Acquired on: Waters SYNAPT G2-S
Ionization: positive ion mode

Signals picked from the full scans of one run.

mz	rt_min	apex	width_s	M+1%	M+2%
368.375	12.04	6.0e3	9	-	-
777.689	12.04	5.9e3	7	-	-
605.629	12.06	1.1e4	109	-	-
676.619	12.06	7.5e3	9	-	-
464.458	12.06	6.2e3	32	-	-
578.557	12.06	6.2e3	43	-	-
553.489	12.06	5.5e3	14	-	-
291.227	12.08	1.0e4	86	-	-
279.297	12.08	9.5e3	73	-	-
791.732	12.08	9.3e3	8	-	-
281.204	12.08	7.8e3	102	-	-
621.662	12.08	7.6e3	88	-	-
765.736	12.08	7.3e3	8	-	-
641.637	12.08	6.5e3	9	-	-
371.331	12.10	1.1e4	119	-	-
635.609	12.10	9.5e3	109	-	-
536.600	12.10	8.9e3	50	-	-
563.496	12.10	6.7e3	105	-	-
573.521	12.10	6.5e3	82	-	-
685.678	12.10	5.7e3	11	-	-
774.723	12.12	8.1e3	131	-	-
519.531	12.12	7.9e3	160	-	-
665.595	12.12	7.5e3	7	-	-
593.588	12.12	7.5e3	83	-	-
790.716	12.12	7.3e3	7	-	-
749.674	12.12	7.0e3	11	-	-
919.869	12.12	7.0e3	9	-	-
585.561	12.12	6.9e3	62	-	-
730.647	12.12	5.8e3	11	-	-
748.698	12.12	5.8e3	6	-	-
436.419	12.14	1.0e4	87	-	-
604.718	12.14	7.9e3	56	-	-
511.487	12.14	7.6e3	96	-	-
643.620	12.14	7.3e3	84	-	-
493.508	12.14	7.0e3	97	-	-
687.659	12.14	6.9e3	56	-	-
845.757	12.14	6.9e3	10	-	-
534.620	12.14	5.8e3	18	-	-
704.660	12.14	5.8e3	5	-	-
731.733	12.14	5.8e3	14	-	-
700.667	12.14	5.5e3	7	-	-
438.435	12.14	5.4e3	9	-	-
411.373	12.16	9.9e3	186	-	-
352.303	12.16	9.9e3	203	-	-
641.566	12.16	8.7e3	159	-	-
559.538	12.16	7.8e3	111	-	-
649.592	12.16	6.6e3	14	-	-
941.919	12.16	6.6e3	19	-	-
593.553	12.16	6.2e3	8	-	-
767.745	12.16	6.0e3	15	-	-
927.935	12.16	5.6e3	15	-	-
691.616	12.18	9.2e3	20	-	-
623.738	12.18	8.6e3	70	-	-
937.887	12.18	7.4e3	69	-	-
818.761	12.18	6.5e3	67	-	-
843.818	12.18	6.1e3	32	-	-
825.764	12.18	5.7e3	10	-	-
537.546	12.19	1.0e4	156	-	-
707.657	12.19	6.6e3	11	-	-
771.776	12.19	6.5e3	25	-	-
261.245	12.19	6.3e3	94	-	-
804.778	12.19	6.1e3	21	-	-
758.724	12.19	6.1e3	11	-	-
615.579	12.21	1.1e4	132	-	-
155.108	12.21	9.6e3	196	-	-
747.656	12.21	8.0e3	12	-	-
1003.971	12.21	7.0e3	27	-	-
428.404	12.21	6.2e3	30	-	-
451.451	12.21	5.9e3	31	-	-
814.767	12.23	5.8e3	25	-	-
497.469	12.24	7.0e3	92	-	-
813.725	12.24	6.9e3	81	-	-
618.600	12.24	6.3e3	20	-	-
685.642	12.24	6.3e3	47	-	-
491.493	12.26	8.2e3	120	-	-
227.217	12.26	6.6e3	5	-	-
663.651	12.26	6.1e3	21	-	-
723.661	12.28	9.4e3	10	-	-
668.593	12.28	8.1e3	125	-	-
518.483	12.28	6.4e3	16	-	-
975.934	12.28	6.2e3	7	-	-
699.737	12.30	9.1e3	89	-	-
1017.953	12.30	8.8e3	8	-	-
245.247	12.30	7.0e3	145	-	-
417.349	12.30	6.3e3	21	-	-
481.469	12.31	1.1e4	236	-	-
609.588	12.31	6.3e3	10	-	-
523.455	12.31	6.2e3	10	-	-
603.650	12.31	5.6e3	9	-	-
774.760	12.33	5.8e3	13	-	-
536.534	12.36	1.1e4	210	-	-
698.651	12.36	6.9e3	22	-	-
715.698	12.36	5.5e3	9	-	-
515.500	12.39	7.1e3	56	-	-
909.920	12.39	6.6e3	85	-	-
1003.971	12.39	6.5e3	8	-	-
731.733	12.39	6.3e3	9	-	-
263.281	12.39	6.2e3	30	-	-
735.729	12.39	5.9e3	20	-	-
927.934	12.39	5.4e3	9	-	-
911.935	12.39	5.3e3	9	-	-
390.349	12.41	9.0e3	105	-	-
328.307	12.41	7.8e3	82	-	-
606.669	12.41	7.6e3	103	-	-
837.769	12.41	6.9e3	59	-	-
547.531	12.41	6.5e3	24	-	-
788.779	12.41	6.4e3	16	-	-
683.622	12.41	6.3e3	16	-	-
745.753	12.41	6.1e3	27	-	-
573.558	12.41	6.0e3	27	-	-
581.584	12.41	5.9e3	10	-	-
271.180	12.43	9.7e3	4	-	-
479.358	12.43	9.3e3	4	-	-
897.882	12.43	6.4e3	30	-	-
921.886	12.44	8.1e3	74	-	-
439.339	12.44	7.1e3	88	-	-
545.555	12.46	6.5e3	46	-	-
624.748	12.46	5.7e3	27	-	-
646.741	12.48	1.0e4	80	-	-
407.486	12.48	1.0e4	58	-	-
771.776	12.48	6.7e3	15	-	-
907.902	12.48	6.3e3	39	-	-
575.574	12.50	7.0e3	98	-	-
784.748	12.50	6.0e3	8	-	-
758.724	12.50	5.7e3	8	-	-
731.733	12.51	5.9e3	8	-	-
664.651	12.53	7.1e3	47	-	-
698.653	12.53	6.8e3	12	-	-
641.639	12.53	6.5e3	36	-	-
791.770	12.53	6.3e3	11	-	-
679.616	12.55	7.6e3	12	-	-
941.919	12.55	6.7e3	50	-	-
953.886	12.55	6.6e3	38	-	-
634.738	12.55	6.5e3	51	-	-
548.575	12.55	6.2e3	52	-	-
975.024	12.56	6.7e3	40	-	-
807.779	12.58	7.3e3	11	-	-
817.795	12.58	6.3e3	32	-	-
897.882	12.58	6.2e3	10	-	-
704.660	12.58	5.5e3	17	-	-
820.776	12.62	6.7e3	23	-	-
669.682	12.63	6.8e3	138	-	-
695.704	12.63	5.8e3	14	-	-
696.717	12.63	5.6e3	12	-	-
995.907	12.66	8.0e3	103	-	-
915.816	12.66	7.8e3	10	-	-
790.716	12.66	7.5e3	19	-	-
874.804	12.66	6.1e3	14	-	-
565.551	12.66	5.4e3	13	-	-
1013.920	12.68	9.5e3	32	-	-
682.612	12.68	8.6e3	169	-	-
732.700	12.70	9.3e3	17	-	-
553.490	12.70	6.0e3	12	-	-
725.603	12.70	5.6e3	8	-	-
998.927	12.71	7.2e3	34	-	-
979.908	12.71	7.0e3	48	-	-
989.913	12.71	6.8e3	7	-	-
407.377	12.71	5.6e3	10	-	-
853.768	12.71	5.5e3	13	-	-
775.676	12.73	1.0e4	20	-	-
845.756	12.73	8.4e3	8	-	-
806.755	12.73	6.3e3	7	-	-
811.783	12.73	5.5e3	20	-	-
927.863	12.73	5.4e3	5	-	-
1002.960	12.75	8.6e3	41	-	-
645.637	12.75	7.8e3	137	-	-
814.766	12.75	5.7e3	11	-	-
747.659	12.76	6.9e3	8	-	-
887.819	12.76	6.1e3	7	-	-
846.800	12.76	5.9e3	7	-	-
727.625	12.78	6.2e3	6	-	-
977.946	12.78	6.0e3	8	-	-
644.761	12.80	8.8e3	48	-	-
829.798	12.80	6.1e3	8	-	-
603.649	12.80	5.6e3	17	-	-
986.960	12.82	5.9e3	15	-	-
687.694	12.82	5.9e3	34	-	-
666.665	12.83	6.4e3	18	-	-
842.766	12.83	5.6e3	18	-	-
760.677	12.85	8.2e3	19	-	-
907.901	12.85	6.1e3	7	-	-
443.406	12.85	5.9e3	8	-	-
973.006	12.85	5.3e3	10	-	-
755.741	12.87	6.5e3	63	-	-
746.681	12.87	5.9e3	11	-	-
975.934	12.88	8.6e3	29	-	-
662.605	12.88	6.6e3	12	-	-
987.971	12.88	5.6e3	6	-	-
789.716	12.90	1.1e4	135	-	-
833.742	12.90	1.1e4	21	-	-
953.886	12.90	6.1e3	47	-	-
869.803	12.90	5.9e3	30	-	-
619.742	12.93	9.9e3	64	-	-
765.688	12.93	9.2e3	110	-	-
821.777	12.93	9.0e3	21	-	-
839.747	12.93	7.5e3	48	-	-
696.716	12.93	6.0e3	20	-	-
519.458	12.95	1.1e4	169	-	-
1017.950	12.95	1.0e4	39	-	-
638.765	12.95	8.0e3	35	-	-
664.790	12.95	7.8e3	36	-	-
671.660	12.96	7.3e3	45	-	-
887.820	12.96	6.3e3	11	-	-
294.247	12.98	9.9e3	123	-	-
640.635	12.98	7.4e3	23	-	-
727.625	12.98	7.0e3	12	-	-
780.717	12.98	6.4e3	15	-	-
523.432	13.00	8.4e3	23	-	-
663.651	13.00	6.0e3	14	-	-
845.748	13.02	9.8e3	14	-	-
743.661	13.02	6.2e3	10	-	-
747.658	13.03	1.1e4	16	-	-
787.698	13.03	7.4e3	31	-	-
565.550	13.03	5.3e3	7	-	-
660.585	13.05	8.6e3	165	-	-
816.744	13.05	7.5e3	34	-	-
853.767	13.05	5.7e3	11	-	-
778.710	13.07	8.3e3	17	-	-
497.469	13.07	6.2e3	19	-	-
956.904	13.07	5.5e3	7	-	-
847.764	13.08	1.0e4	12	-	-
382.280	13.08	9.4e3	45	-	-
511.488	13.08	6.0e3	17	-	-
621.660	13.08	5.5e3	23	-	-
764.684	13.10	1.1e4	113	-	-
897.806	13.10	6.9e3	49	-	-
631.652	13.12	1.1e4	106	-	-
790.716	13.12	7.1e3	14	-	-
938.841	13.12	5.9e3	12	-	-
495.351	13.14	1.0e4	33	-	-
839.747	13.14	6.8e3	12	-	-
816.782	13.14	5.9e3	33	-	-
791.770	13.15	7.1e3	35	-	-
869.804	13.15	6.0e3	10	-	-
704.660	13.15	5.7e3	13	-	-
723.717	13.15	5.5e3	13	-	-
749.653	13.17	1.1e4	43	-	-
551.429	13.17	1.1e4	34	-	-
325.241	13.17	7.8e3	27	-	-
807.779	13.17	7.4e3	9	-	-
758.724	13.17	6.0e3	74	-	-
746.719	13.20	1.1e4	169	-	-
647.574	13.20	7.2e3	8	-	-
887.820	13.20	6.9e3	9	-	-
746.681	13.22	7.0e3	7	-	-
832.780	13.22	7.0e3	61	-	-
817.795	13.22	6.2e3	12	-	-
625.568	13.22	5.4e3	9	-	-
535.494	13.23	1.1e4	232	-	-
721.651	13.23	1.0e4	32	-	-
341.242	13.23	9.4e3	44	-	-
708.659	13.23	9.0e3	26	-	-
621.557	13.23	8.5e3	54	-	-
857.759	13.23	8.2e3	47	-	-
586.576	13.23	7.9e3	50	-	-
821.780	13.23	7.4e3	10	-	-
735.728	13.23	7.1e3	12	-	-
662.607	13.23	6.6e3	9	-	-
730.646	13.23	6.5e3	55	-	-
763.672	13.25	8.1e3	25	-	-
830.764	13.25	7.7e3	108	-	-
758.685	13.27	9.1e3	80	-	-
749.676	13.27	8.5e3	16	-	-
755.666	13.27	7.9e3	74	-	-
813.724	13.27	7.6e3	50	-	-
827.819	13.27	6.9e3	10	-	-
663.650	13.27	6.2e3	6	-	-
620.556	13.28	8.8e3	29	-	-
903.857	13.28	7.1e3	12	-	-
799.702	13.28	6.7e3	16	-	-
778.701	13.30	1.0e4	40	-	-
699.624	13.30	9.4e3	87	-	-
831.738	13.30	8.1e3	12	-	-
736.692	13.30	7.6e3	48	-	-
696.637	13.30	7.3e3	6	-	-
700.667	13.30	6.9e3	61	-	-
633.559	13.30	6.3e3	7	-	-
635.552	13.32	1.1e4	51	-	-
719.654	13.32	1.1e4	84	-	-
677.575	13.32	8.1e3	33	-	-
640.633	13.32	7.8e3	42	-	-
858.804	13.32	6.7e3	22	-	-
629.561	13.32	6.2e3	16	-	-
673.597	13.34	9.6e3	32	-	-
681.647	13.34	8.4e3	161	-	-
819.717	13.34	7.7e3	44	-	-
739.667	13.34	7.4e3	40	-	-
589.557	13.34	6.8e3	126	-	-
780.716	13.34	6.2e3	7	-	-
553.490	13.34	5.8e3	6	-	-
749.710	13.35	9.6e3	97	-	-
465.398	13.35	8.7e3	183	-	-
786.725	13.35	7.9e3	75	-	-
580.574	13.35	7.9e3	157	-	-
929.878	13.35	7.8e3	60	-	-
856.788	13.35	7.5e3	67	-	-
775.771	13.35	7.0e3	19	-	-
661.635	13.37	1.1e4	110	-	-
502.585	13.37	9.7e3	106	-	-
807.766	13.37	7.9e3	10	-	-
1013.919	13.37	7.1e3	38	-	-
832.780	13.37	6.8e3	21	-	-
660.622	13.37	6.6e3	33	-	-
652.649	13.39	1.1e4	181	-	-
747.638	13.39	7.1e3	9	-	-
749.744	13.39	6.9e3	22	-	-
774.684	13.39	6.8e3	10	-	-
725.685	13.39	5.8e3	28	-	-
871.781	13.40	8.8e3	92	-	-
787.698	13.40	6.7e3	13	-	-
686.610	13.42	7.6e3	24	-	-
466.475	13.42	6.8e3	63	-	-
676.797	13.44	1.1e4	38	-	-
662.603	13.44	8.7e3	73	-	-
721.657	13.44	7.9e3	9	-	-
897.805	13.44	7.6e3	6	-	-
643.621	13.44	5.7e3	10	-	-
903.854	13.48	7.2e3	8	-	-
781.727	13.48	6.6e3	20	-	-
1015.931	13.50	7.6e3	18	-	-
807.782	13.52	8.2e3	9	-	-
790.712	13.55	5.8e3	10	-	-
1017.943	13.57	9.7e3	38	-	-
325.277	13.57	5.2e3	29	-	-
688.628	13.59	7.3e3	28	-	-
775.677	13.62	8.7e3	4	-	-
859.756	13.62	6.2e3	5	-	-
193.132	13.62	6.0e3	45	-	-
899.897	13.62	5.9e3	20	-	-
998.925	13.64	5.9e3	18	-	-
871.782	13.64	5.5e3	7	-	-
407.377	13.64	4.7e3	8	-	-
760.680	13.66	1.1e4	31	-	-
421.323	13.66	9.2e3	50	-	-
689.675	13.66	5.3e3	23	-	-
828.786	13.66	5.2e3	10	-	-
937.888	13.69	5.5e3	8	-	-
805.788	13.69	5.0e3	5	-	-
508.460	13.71	5.2e3	22	-	-
575.476	13.71	5.1e3	13	-	-
861.778	13.74	1.1e4	29	-	-
903.857	13.74	5.6e3	15	-	-
653.789	13.75	6.4e3	29	-	-
824.791	13.75	5.6e3	14	-	-
645.636	13.75	5.3e3	10	-	-
721.656	13.77	8.0e3	11	-	-
717.711	13.77	5.6e3	5	-	-
1004.975	13.77	5.3e3	8	-	-
677.603	13.79	7.7e3	13	-	-
781.765	13.79	5.4e3	17	-	-
291.227	13.80	7.0e3	40	-	-
395.337	13.80	6.9e3	27	-	-
637.608	13.82	8.9e3	8	-	-
753.725	13.82	5.4e3	8	-	-
680.647	13.84	9.1e3	80	-	-
279.122	13.86	6.2e3	32	-	-
765.733	13.87	6.3e3	20	-	-
460.403	13.87	5.5e3	14	-	-
596.586	13.87	5.4e3	9	-	-
660.566	13.87	5.3e3	11	-	-
384.301	13.89	6.1e3	32	-	-
506.444	13.89	6.0e3	35	-	-
768.712	13.89	5.1e3	5	-	-
502.461	13.91	7.8e3	33	-	-
561.481	13.92	9.9e3	217	-	-
437.359	13.92	8.6e3	68	-	-
510.476	13.92	5.9e3	17	-	-
668.637	13.92	5.7e3	14	-	-
522.443	13.92	5.5e3	11	-	-
496.493	13.94	1.0e4	59	-	-
723.715	13.94	6.0e3	14	-	-
489.441	13.94	5.8e3	24	-	-
847.770	13.98	7.4e3	7	-	-
777.714	14.00	9.4e3	8	-	-
821.776	14.00	9.1e3	36	-	-
395.301	14.00	6.3e3	30	-	-
589.556	14.00	5.6e3	12	-	-
891.813	14.02	9.5e3	18	-	-
495.453	14.02	6.5e3	35	-	-
735.728	14.04	8.2e3	71	-	-
257.235	14.04	7.9e3	56	-	-
439.339	14.04	7.3e3	39	-	-
774.721	14.04	6.0e3	29	-	-
801.716	14.06	9.8e3	11	-	-
546.624	14.06	7.2e3	24	-	-
489.478	14.06	6.0e3	49	-	-
705.673	14.07	9.7e3	166	-	-
685.642	14.07	9.0e3	128	-	-
743.739	14.07	8.7e3	159	-	-
688.627	14.07	8.7e3	11	-	-
767.745	14.07	8.1e3	80	-	-
786.724	14.07	6.0e3	12	-	-
427.372	14.09	1.0e4	17	-	-
603.614	14.09	9.6e3	62	-	-
731.733	14.09	8.7e3	105	-	-
929.878	14.09	8.5e3	36	-	-
529.483	14.09	8.5e3	224	-	-
409.320	14.09	7.6e3	44	-	-
559.539	14.11	1.0e4	104	-	-
493.508	14.11	9.7e3	64	-	-
